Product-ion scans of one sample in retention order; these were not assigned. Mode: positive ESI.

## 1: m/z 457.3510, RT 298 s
s over 50%: 457.3508
w up to 15%: 173.0219; 215.0004; 293.9973; 366.3989; 371.1607; 372.1703; 373.1830; 374.2373; 375.9234; 376.3214; 377.3231; 390.2510; 391.1834; 399.1920; 413.0655; 414.2712; 415.2059; 418.2379; 454.3669; 454.8604; 455.3762

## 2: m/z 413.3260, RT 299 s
s over 50%: 371.1633; 413.3262
m 15 to 50%: 372.1715
w up to 15%: 183.0140; 184.8901; 229.2586; 261.1427; 275.0861; 305.9311; 330.2562; 331.2531; 342.1188; 343.0981; 360.1178; 370.1544; 371.2879; 373.1680; 410.4813; 411.4731

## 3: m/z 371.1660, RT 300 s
s over 50%: 368.4293; 369.2983; 371.1664
m 15 to 50%: 369.4286
w up to 15%: 158.0986; 230.0797; 288.1248; 324.3337; 359.1507; 367.0459; 368.1570; 368.3171; 369.1249

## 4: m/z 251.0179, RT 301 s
s over 50%: 235.9952; 251.0171
m 15 to 50%: 237.9936
w up to 15%: 201.0258; 202.0237; 203.0241; 215.0385; 216.0476; 217.0469; 218.0475; 236.9982; 238.9976

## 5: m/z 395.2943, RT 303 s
s over 50%: 214.2652; 395.2974
m 15 to 50%: 252.9974; 255.0191; 311.1039; 339.1591; 341.1645; 354.2868; 357.1361; 357.2445; 393.2554
w up to 15%: 314.6669; 352.2620; 355.1992; 393.1021

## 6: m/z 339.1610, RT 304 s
s over 50%: 339.1599
m 15 to 50%: 141.8219; 322.2656

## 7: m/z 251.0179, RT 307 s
s over 50%: 235.9936; 251.0185
m 15 to 50%: 216.0467; 237.9921
w up to 15%: 201.0227; 215.0393; 217.0459; 218.0454; 236.9963

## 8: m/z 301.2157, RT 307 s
s over 50%: 301.2145
m 15 to 50%: 217.0992; 243.1488; 286.1482
w up to 15%: 286.9142; 298.3414

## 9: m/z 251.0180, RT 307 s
s over 50%: 235.9941; 251.0184
m 15 to 50%: 216.0474; 236.9966; 237.9916
w up to 15%: 174.0151; 201.0256; 208.9748; 215.0431; 217.0444; 218.0440

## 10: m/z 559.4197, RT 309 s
s over 50%: 559.4191
w up to 15%: 221.1660; 249.1190; 250.1765; 291.0972; 301.2370; 358.1366; 361.2194; 387.2723; 395.1805; 396.1504; 397.1061; 418.2509; 446.3989; 473.3392; 481.3332; 501.3298; 511.0925; 518.3414; 518.8475; 534.7198; 557.4258

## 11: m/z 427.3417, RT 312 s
s over 50%: 427.3410
m 15 to 50%: 385.1843; 424.4895
w up to 15%: 229.2682; 243.2879; 262.9795; 325.8228; 345.1201; 347.2906; 349.1855; 368.4394; 369.1665; 371.1607; 382.3705; 384.9175; 386.1783; 387.1734; 388.2571; 397.0298; 403.2012; 425.2984; 425.4830

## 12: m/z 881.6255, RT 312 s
s over 50%: 881.6248
w up to 15%: 217.1112; 269.0092; 373.1775; 457.2929; 639.0718; 718.3699; 738.6893; 817.8528; 877.0710

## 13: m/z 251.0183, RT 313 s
s over 50%: 235.9940; 237.9921; 251.0178
m 15 to 50%: 216.0481
w up to 15%: 201.0329; 215.0432; 217.0483; 218.0488; 236.9965; 238.9933

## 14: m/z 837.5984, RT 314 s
s over 50%: 837.5976
w up to 15%: 173.0890; 247.1309; 270.9888; 349.2058; 432.2236; 489.2250; 583.2721; 687.7617; 714.3434; 722.3906; 729.4838; 742.5057; 751.5428; 752.5840; 756.2852; 778.4343; 794.9006; 813.4108; 815.8306; 835.5981; 836.0845

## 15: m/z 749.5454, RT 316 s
s over 50%: 749.5449
w up to 15%: 365.1188; 449.3533; 502.2396; 526.7311; 587.5593; 629.4501; 665.4771; 677.2369; 686.1911; 715.4342; 717.9428; 729.4666; 746.5331; 747.5301

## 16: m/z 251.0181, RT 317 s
s over 50%: 235.9951; 251.0175
m 15 to 50%: 216.0488; 237.9904
w up to 15%: 181.0776; 201.0253; 202.0303; 215.0429; 217.0462; 236.9975

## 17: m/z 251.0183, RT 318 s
s over 50%: 235.9947; 251.0183
m 15 to 50%: 237.9926
w up to 15%: 174.0153; 201.0230; 203.0205; 215.0377; 216.0495; 218.0416; 236.9980; 238.9876

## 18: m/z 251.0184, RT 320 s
s over 50%: 235.9942; 251.0183
m 15 to 50%: 216.0457; 237.9917
w up to 15%: 166.0588; 174.0143; 201.0259; 203.0215; 208.9843; 215.0424; 217.0436; 218.0414; 236.9983

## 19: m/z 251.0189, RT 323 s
s over 50%: 235.9939; 251.0185
m 15 to 50%: 236.9973; 237.9921
w up to 15%: 201.0236; 215.0395; 216.0487; 218.0435; 238.9910

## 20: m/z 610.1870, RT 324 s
s over 50%: 355.0727; 356.0757
m 15 to 50%: 267.0028; 281.0538; 285.0149; 299.0637; 357.0737; 400.9828; 418.9994
w up to 15%: 221.0907; 225.0453; 239.0989; 240.1044; 268.0070; 270.9783; 286.0123; 300.0641; 326.9713; 371.1102; 415.0388; 417.0381; 490.0624

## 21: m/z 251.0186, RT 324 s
s over 50%: 235.9942; 251.0190
m 15 to 50%: 237.9917
w up to 15%: 201.0251; 203.0237; 215.0403; 216.0466; 217.0482; 218.0470; 236.9971; 238.9933

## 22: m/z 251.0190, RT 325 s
s over 50%: 235.9934; 251.0180
m 15 to 50%: 216.0491; 237.9908
w up to 15%: 181.0813; 201.0253; 215.0419; 217.0422; 218.0465; 236.9992; 238.9875

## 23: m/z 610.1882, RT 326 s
s over 50%: 355.0725
m 15 to 50%: 221.0879; 281.0550; 285.0145; 299.0655; 356.0718; 418.9969
w up to 15%: 223.0880; 239.0993; 240.0959; 267.0015; 286.0117; 300.0666; 326.9710; 344.9843; 357.0657; 358.0752; 359.0417; 400.9865; 415.0401; 419.9987; 607.4025

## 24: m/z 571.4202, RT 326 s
s over 50%: 571.4202
w up to 15%: 240.2697; 268.3048; 273.1653; 278.1925; 287.1410; 288.9152; 289.1103; 293.1454; 313.3001; 323.7779; 469.3949; 478.5401; 479.5356; 480.5477; 492.8977; 528.2830; 531.0410; 552.4647; 568.4014; 569.3972; 569.7230

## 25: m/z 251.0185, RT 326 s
s over 50%: 235.9935; 251.0182
m 15 to 50%: 216.0463; 237.9924
w up to 15%: 181.0818; 201.0267; 215.0394; 217.0464; 218.0434; 236.9969; 238.9953

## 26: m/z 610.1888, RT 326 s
s over 50%: 355.0746
m 15 to 50%: 221.0869; 266.9980; 285.0153; 299.0637; 356.0688; 357.0635; 400.9807; 415.0442
w up to 15%: 222.0894; 239.0984; 281.0581; 286.0080; 287.0197; 344.9856; 375.0763; 401.9774; 418.9988; 420.0035; 421.0013; 471.2579; 607.3918

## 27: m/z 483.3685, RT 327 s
s over 50%: 483.3669
w up to 15%: 281.1347; 316.3086; 400.2371; 413.2469; 447.3017; 467.3807; 480.5549; 481.0300; 481.2793; 481.3936; 481.5656

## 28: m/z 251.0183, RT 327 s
s over 50%: 235.9941; 251.0188
m 15 to 50%: 236.9955; 237.9934
w up to 15%: 181.0789; 201.0242; 215.0397; 216.0477; 217.0374; 218.0404; 238.9975

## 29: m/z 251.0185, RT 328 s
s over 50%: 235.9945; 237.9908; 251.0179
w up to 15%: 174.0105; 175.0170; 181.0777; 201.0275; 215.0417; 216.0477; 218.0415; 237.0003; 238.9948

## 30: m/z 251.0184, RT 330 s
s over 50%: 235.9944; 237.9908; 251.0174
w up to 15%: 174.0170; 201.0225; 215.0421; 216.0478; 217.0506; 218.0438; 236.9955; 238.9909

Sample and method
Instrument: microQTOF
Run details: method: microQTOF; run type: standard; material: Scytonemin A
Dataset: Freshwater Cyanobacteria Standards University of Hawaii at Manoa
